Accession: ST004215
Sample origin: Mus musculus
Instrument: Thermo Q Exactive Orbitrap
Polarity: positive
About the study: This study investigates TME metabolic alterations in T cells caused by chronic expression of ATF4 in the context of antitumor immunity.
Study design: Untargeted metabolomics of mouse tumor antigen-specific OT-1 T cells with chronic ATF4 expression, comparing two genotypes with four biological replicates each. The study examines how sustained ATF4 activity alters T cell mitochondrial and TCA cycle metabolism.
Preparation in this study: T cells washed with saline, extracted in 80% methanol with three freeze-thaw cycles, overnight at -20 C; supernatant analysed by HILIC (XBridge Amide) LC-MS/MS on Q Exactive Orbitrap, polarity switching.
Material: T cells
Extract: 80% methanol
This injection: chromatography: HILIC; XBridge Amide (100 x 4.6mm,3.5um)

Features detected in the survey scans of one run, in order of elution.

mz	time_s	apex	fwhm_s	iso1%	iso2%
105.0388	753	3.6e5	34	-	-
785.4771	753	3.5e5	7	-	-
433.0288	753	3.2e5	57	-	-
87.7490	753	2.2e5	61	-	-
515.0387	753	2.1e5	20	-	-
518.0150	753	1.9e5	31	-	-
669.9577	753	1.5e5	16	-	-
93.6663	753	1.4e5	31	-	-
628.9576	753	1.3e5	18	-	-
66.4447	753	9.7e4	16	-	-
78.1067	753	7.3e4	16	-	-
761.5157	755	5.5e5	28	-	-
269.0178	755	5.4e5	28	-	-
825.9775	755	4.9e5	44	-	-
486.4880	755	4.9e5	44	-	-
855.5000	755	3.6e5	10	-	-
568.9928	755	3.3e5	15	-	-
105.0459	755	3.0e5	30	-	-
599.9925	755	2.8e5	39	-	-
691.9943	755	2.8e5	23	-	-
351.0300	755	2.5e5	39	-	-
808.9361	755	2.3e5	57	-	-
186.9765	755	2.0e5	23	-	-
164.0293	755	1.9e5	69	-	-
490.0618	755	1.7e5	54	-	-
555.9667	755	1.7e5	10	-	-
63.1090	755	1.4e5	18	-	-
896.9999	755	1.3e5	13	-	-
186.9268	755	1.3e5	59	-	-
450.9768	755	1.1e5	20	-	-
228.9922	755	9.5e4	11	-	-
104.9969	757	5.6e5	15	-	-
104.9981	757	3.3e5	21	-	-
390.9937	757	3.3e5	71	-	-
504.0778	757	2.6e5	67	-	-
748.9874	757	2.1e5	11	-	-
829.0018	757	1.9e5	28	-	-
821.9838	757	1.8e5	18	-	-
802.5176	758	5.6e5	29	-	-
187.0072	758	5.2e5	26	-	-
433.0349	758	4.9e5	61	-	-
75.4449	758	4.7e5	34	-	-
884.5199	758	3.4e5	25	-	-
580.4710	758	3.2e5	46	-	-
75.4437	758	2.7e5	41	-	-
744.4764	758	2.4e5	18	49	-
826.4782	758	2.4e5	15	-	-
746.9990	758	2.3e5	49	-	-
64.0217	758	2.2e5	25	-	-
436.0115	758	2.2e5	46	-	-
556.9943	758	2.1e5	29	-	-
597.0590	758	2.1e5	23	-	-
622.9742	758	2.1e5	38	-	-
515.5088	758	1.9e5	25	-	-
433.0437	758	1.9e5	13	-	-
84.5549	758	1.6e5	34	-	-
351.0766	758	1.5e5	13	-	-
703.9764	760	5.3e5	61	-	-
64.0134	760	5.3e5	7	-	-
66.3325	760	5.3e5	38	-	-
67.2484	760	4.0e5	69	-	-
621.4721	760	3.9e5	31	-	-
84.5564	760	2.9e5	31	-	-
543.9825	760	2.8e5	31	-	-
187.0099	760	2.5e5	34	-	-
896.5008	760	2.2e5	34	-	-
474.5071	760	1.9e5	28	-	-
591.9494	760	1.9e5	18	-	-
868.9552	760	1.8e5	23	-	-
445.4865	760	1.5e5	21	-	-
668.0831	760	1.4e5	18	-	-
160.0344	760	1.3e5	23	-	-
70.8890	760	7.4e4	23	-	-
843.5181	762	5.2e5	18	-	-
895.9992	762	4.6e5	29	-	-
187.0246	762	3.8e5	11	-	-
269.0493	762	3.5e5	13	-	-
228.9835	762	3.4e5	56	-	-
105.0044	762	2.9e5	13	-	-
376.9665	762	2.2e5	15	-	-
586.0802	762	2.0e5	49	-	-
78.0314	762	1.6e5	59	-	-
66.4450	762	1.2e5	7	-	-
350.9195	762	1.1e5	13	-	-
78.1071	762	8.3e4	8	-	-
534.9751	763	5.1e5	72	-	-
515.0474	763	3.2e5	20	-	-
664.9966	763	3.0e5	48	-	-
432.9793	763	2.9e5	46	-	-
625.9849	763	2.8e5	41	-	-
584.9835	763	2.7e5	16	-	-
732.9948	763	2.6e5	21	-	-
350.9720	763	2.6e5	8	-	-
796.9563	763	2.1e5	18	-	-
108.2496	763	1.6e5	52	-	-
93.6679	763	1.3e5	31	-	-
410.9392	763	1.2e5	15	-	-
818.9733	763	1.1e5	10	-	-
568.9756	765	3.5e5	16	-	-
268.9744	765	3.1e5	41	-	-
773.9970	765	2.8e5	11	-	-
217.0922	765	2.5e5	74	-	-
168.1471	765	1.5e5	20	-	-
144.9847	767	4.4e5	64	-	-
704.9514	767	3.9e5	61	-	-
186.9730	767	2.3e5	7	-	-
187.0139	767	2.0e5	21	-	-
166.0166	767	1.9e5	11	-	-
518.9904	767	1.7e5	51	-	-
104.9989	767	1.6e5	18	-	-
472.9387	767	1.1e5	10	-	-
256.9984	767	9.7e4	15	-	-
540.9478	768	4.2e5	66	-	-
204.9674	768	3.7e5	16	-	-
436.9622	768	3.7e5	10	-	-
332.9513	768	3.1e5	18	-	-
458.9446	768	2.4e5	21	-	-
644.9309	768	2.0e5	36	-	-
268.9149	768	2.0e5	8	-	-
390.9361	768	2.0e5	8	-	-
480.9264	768	1.4e5	7	-	-
532.9601	768	1.3e5	13	-	-
726.9327	768	1.3e5	13	-	-
562.9281	768	1.2e5	5	-	-
414.9544	768	1.1e5	8	-	-
226.1547	768	9.4e4	123	-	-
354.9591	768	8.6e4	10	-	-
272.9567	770	4.8e5	13	-	-
188.9746	770	2.8e5	18	-	-
520.9451	770	2.0e5	8	-	-
236.9980	770	1.7e5	13	-	-
105.0469	770	1.7e5	13	-	-
316.9201	770	1.6e5	8	-	-
117.1022	770	1.5e5	64	-	-
344.9839	770	1.4e5	12	-	-
105.0044	770	1.2e5	8	-	-
398.9230	770	1.1e5	7	-	-
195.1602	770	1.0e5	73	-	-
438.9417	770	1.0e5	8	-	-
262.9814	770	1.0e5	17	-	-
104.0083	772	3.0e5	20	-	-
202.9432	772	1.3e5	10	-	-
150.9766	772	1.3e5	27	-	-
258.9799	772	1.2e5	15	-	-
246.9327	772	1.2e5	10	-	-
226.1183	772	1.1e5	404	-	-
212.9355	772	1.1e5	13	-	-
266.9227	772	1.1e5	12	-	-
310.9123	772	9.9e4	7	-	-
131.1292	772	8.5e4	25	-	-
469.9712	772	6.0e4	12	-	-
296.9176	773	2.7e5	13	-	-
234.9174	773	2.3e5	20	-	-
247.0037	773	1.8e5	22	-	-
679.9108	773	1.4e5	15	-	-
380.8995	773	1.2e5	13	-	-
378.9206	773	1.0e5	8	-	-
123.0844	773	9.0e4	370	-	-
318.8994	773	8.6e4	12	-	-
132.1185	773	6.2e4	25	-	-
285.1553	773	6.2e4	18	-	-
617.9099	773	5.3e4	17	-	-
192.0395	773	4.4e4	24	-	-
614.9608	773	4.2e4	17	-	-
763.8918	773	4.1e4	17	-	-
168.9459	775	5.4e5	23	-	-
132.0969	775	2.6e5	10	-	-
274.9359	775	2.1e5	20	-	-
146.1588	775	8.9e4	17	-	-
259.1761	775	7.0e4	344	-	-
128.9587	775	6.3e4	13	-	-
146.1702	775	6.2e4	29	-	-
395.4101	777	1.3e5	71	31	-
655.9381	777	8.4e4	17	-	-
159.1683	777	8.0e4	163	-	-
546.9984	777	7.2e4	12	-	-
308.7905	777	5.7e4	12	-	-
224.9509	777	4.5e4	20	-	-
450.0180	777	4.5e4	24	-	-
130.1421	777	4.2e4	39	-	-
67.0292	777	3.2e4	123	-	-
181.0282	778	2.9e5	71	-	-
570.9977	778	2.4e5	24	29	15
222.0047	778	2.0e5	23	-	-
545.9586	778	9.8e4	24	-	-
574.9513	778	9.0e4	22	-	-
426.0068	778	8.8e4	18	-	-
209.1031	778	5.3e4	13	-	-
364.0646	778	3.7e4	29	-	-
148.1717	778	3.7e4	32	-	-
442.9006	778	3.5e4	15	-	-
105.0698	778	2.9e4	8	-	-
214.1183	778	2.4e4	20	-	-
206.0272	780	1.8e5	27	-	-
404.0248	780	1.6e5	22	-	-
200.1643	780	1.4e5	493	-	-
241.0493	780	1.2e5	54	-	-
428.0360	780	1.2e5	35	-	-
122.9455	780	1.1e5	44	-	-
567.9408	780	1.1e5	20	-	-
146.1712	780	8.9e4	30	-	-
358.9178	780	8.1e4	24	-	-
589.9229	780	8.0e4	24	-	-
589.9920	780	7.9e4	20	-	-
146.1603	780	7.3e4	37	-	-
105.0460	780	7.3e4	24	-	-
611.9032	780	6.9e4	20	-	-
487.9950	780	5.5e4	37	-	-
631.0183	780	5.0e4	24	-	-
229.1908	780	4.7e4	17	-	-
250.8913	780	4.4e4	34	-	-
332.8941	780	4.4e4	27	-	-
526.8827	780	3.3e4	24	-	-
222.0547	782	1.2e5	34	-	-
82.0525	782	1.0e5	241	-	-
118.0818	782	8.1e4	17	-	-
174.1600	782	4.0e4	70	-	-
179.0635	783	8.3e4	548	-	-
217.1043	783	6.8e4	89	-	-
183.0763	783	3.2e4	351	-	-
132.0841	785	6.1e4	25	-	-
142.9480	787	3.1e5	42	-	-
78.9557	787	2.6e5	73	-	-
164.9299	787	2.5e5	40	-	-
183.9744	787	1.3e5	41	-	-
184.9198	787	8.0e4	41	-	-
200.0228	787	7.5e4	53	-	-
106.0863	787	6.4e4	186	-	-
143.1178	787	5.2e4	20	-	-
270.8940	787	4.9e4	34	-	-
312.8916	787	4.0e4	32	-	-
278.0632	787	4.0e4	29	-	-
283.0186	787	3.6e4	19	-	-
348.0695	787	2.8e4	56	-	-
239.2479	787	2.5e4	7	-	-
261.1307	787	2.5e4	25	-	-
132.1129	788	5.4e4	25	-	-
189.1788	788	3.5e4	219	-	-
290.9099	790	2.5e4	8	-	-
115.1230	792	4.7e5	22	-	-
132.0969	792	3.6e5	20	-	-
96.0637	793	2.6e4	212	-	-
135.0803	793	2.6e4	32	-	-
175.1311	793	2.5e4	87	-	-
193.1334	797	2.1e4	8	-	-
105.0698	797	2.1e4	10	-	-
132.0970	798	3.2e5	32	-	-
150.0757	798	4.0e4	183	-	-
289.1865	798	2.3e4	19	-	-
572.9028	800	5.7e4	24	-	-
137.0650	800	1.9e4	22	-	-
444.0310	802	3.5e5	27	11	-
466.0129	802	1.2e5	36	-	-
550.9219	802	1.2e5	26	-	-
243.2065	802	7.6e4	26	-	-
132.1199	802	5.8e4	49	-	-
242.1495	802	5.5e4	344	-	-
83.0627	802	2.8e4	17	-	-
121.9696	802	2.2e4	17	-	-
200.1392	802	2.0e4	14	-	-
138.0547	802	1.9e4	17	-	-
528.9398	804	2.5e5	29	11	-
132.1186	804	7.9e4	12	-	-
114.0549	804	3.4e4	350	-	-
215.2229	804	3.4e4	164	-	-
229.1183	804	2.6e4	19	-	-
66.0339	804	2.5e4	285	-	-
156.1494	804	2.5e4	134	-	-
180.1131	804	2.4e4	34	-	-
85.0760	804	2.3e4	34	-	-
508.9620	804	2.2e4	22	-	-
163.1116	804	1.9e4	15	-	-
80.0494	805	2.1e5	389	-	-
218.1497	805	3.1e4	20	-	-
144.1494	805	1.9e4	15	-	-
108.0682	807	2.9e4	209	-	-
156.1382	807	2.6e4	158	-	-
155.1541	807	2.3e4	19	-	-
744.0808	809	5.5e4	19	-	-
154.1225	809	2.0e4	20	-	-
427.0946	810	6.1e4	20	-	-
95.0239	810	3.2e4	151	-	-
118.0827	812	7.3e4	34	-	-
544.9137	812	6.9e4	31	-	-
583.9920	812	2.9e4	17	-	-
394.2888	812	2.3e4	34	-	-
202.1437	812	1.9e4	15	-	-
484.9750	814	2.7e5	27	-	-
157.0970	814	6.5e4	660	-	-
569.9530	814	3.5e4	24	-	-
308.2177	814	3.1e4	39	-	-
68.1272	814	2.5e4	9	-	-
132.0777	814	2.1e4	27	-	-
519.0285	816	1.0e5	27	-	-
522.9315	816	8.3e4	31	-	-
547.9719	816	7.1e4	27	31	-
564.9971	816	7.1e4	24	-	-
523.9689	816	6.7e4	27	-	-
200.1756	816	4.2e4	58	-	-
566.8950	816	4.1e4	31	-	-
173.0782	816	3.9e4	133	-	-
588.8766	816	2.9e4	27	-	-
467.9965	816	2.8e4	19	-	-
224.0878	816	2.7e4	36	-	-
184.1808	816	2.1e4	38	-	-
215.1753	816	2.0e4	14	-	-
635.1399	817	2.7e5	17	24	11
679.1031	817	5.1e4	17	-	-
651.1138	817	3.9e4	14	-	-
170.0923	817	3.1e4	134	-	-
701.0841	817	2.7e4	9	-	-
673.0956	817	2.6e4	9	-	-
227.0696	817	2.3e4	27	-	-
657.1220	819	9.8e4	17	23	-
118.0819	819	8.1e4	68	-	-
210.1235	819	2.5e4	32	-	-
132.0844	821	9.2e4	38	-	-
82.0481	821	6.3e4	231	-	-
190.1072	821	2.8e4	24	-	-
343.2332	821	2.6e4	14	-	-
121.0688	821	2.1e4	55	-	-
118.0718	821	2.1e4	26	-	-
200.1281	821	2.0e4	14	-	-
188.1755	822	3.0e5	241	-	-
70.0652	822	1.6e5	202	-	-
434.3119	822	6.5e4	22	-	-
132.1139	826	4.3e4	63	-	-
276.1339	826	3.7e4	63	-	-
79.0291	827	1.0e5	299	-	-
104.1070	827	7.0e4	80	-	-
117.0657	827	4.1e4	364	-	-
180.0766	827	1.9e4	31	-	-
217.1545	827	1.9e4	15	-	-
136.9399	829	1.5e5	202	-	-
146.1711	829	5.8e4	31	-	-
176.1392	829	5.3e4	139	-	-
165.1134	829	3.8e4	93	-	-
146.1703	829	3.6e4	31	-	-
166.0934	829	3.0e4	61	-	-
154.0609	829	2.0e4	22	-	-
191.1177	829	1.9e4	72	-	-
271.2377	831	1.9e5	21	19	-
261.1231	831	3.0e4	305	-	-
229.2019	831	2.2e4	22	-	-
132.1098	833	1.1e5	29	-	-
132.0848	833	8.1e4	52	-	-
247.1663	833	4.6e4	60	-	-
262.9067	833	3.3e4	64	-	-
142.1224	833	2.4e4	151	-	-
220.1330	833	2.1e4	27	-	-
88.0757	834	3.5e5	73	-	-
393.2852	834	1.0e5	206	-	-
132.0789	834	2.7e4	33	-	-
200.1392	834	2.5e4	69	-	-
244.1654	834	2.3e4	38	-	-
177.1021	834	2.2e4	106	-	-
110.0964	834	2.2e4	48	-	-
196.1078	834	2.1e4	27	-	-
225.1344	834	1.9e4	17	-	-
132.0968	836	3.3e5	48	-	-
231.1429	836	6.0e4	200	-	-
138.9383	836	2.6e4	74	-	-
545.9584	836	2.1e4	9	-	-
218.2112	836	2.0e4	33	-	-
257.2221	838	1.0e5	26	-	-
180.9038	838	9.2e4	189	-	-
213.1130	838	2.8e4	9	-	-
129.0741	838	2.3e4	27	-	-
153.0639	838	2.1e4	113	-	-
274.9359	838	2.0e4	24	-	-
243.1336	838	2.0e4	12	-	-
194.0922	838	1.9e4	17	-	-
136.0616	839	3.6e5	489	-	-
140.0704	839	1.9e4	12	-	-
155.1542	839	1.8e4	19	-	-
133.0991	841	1.3e5	180	-	-
153.0659	841	2.0e4	10	-	-
163.0864	841	2.0e4	34	-	-
132.1425	843	4.3e4	124	-	-
312.8917	843	2.0e4	21	-	-
132.0974	848	2.9e5	51	-	-
505.9740	848	2.8e5	14	11	-
501.0178	848	1.5e5	14	-	-
527.9570	848	8.1e4	14	-	-
521.9473	848	7.2e4	14	-	-
132.1115	848	6.1e4	12	-	-
543.9300	848	4.3e4	12	-	-
219.1853	848	3.8e4	101	-	-
522.9875	848	3.8e4	22	-	-
549.9380	848	3.6e4	15	-	-
684.2531	848	3.0e4	15	-	-
565.9113	848	2.6e4	12	-	-
148.1718	848	2.2e4	33	-	-
154.1224	848	2.2e4	17	-	-
546.9849	851	3.5e4	34	-	-
243.1337	853	2.1e4	21	-	-
564.9957	853	1.9e4	12	-	-
166.0542	853	1.9e4	34	-	-
229.2019	855	2.1e4	58	-	-
227.0693	855	1.9e4	17	-	-
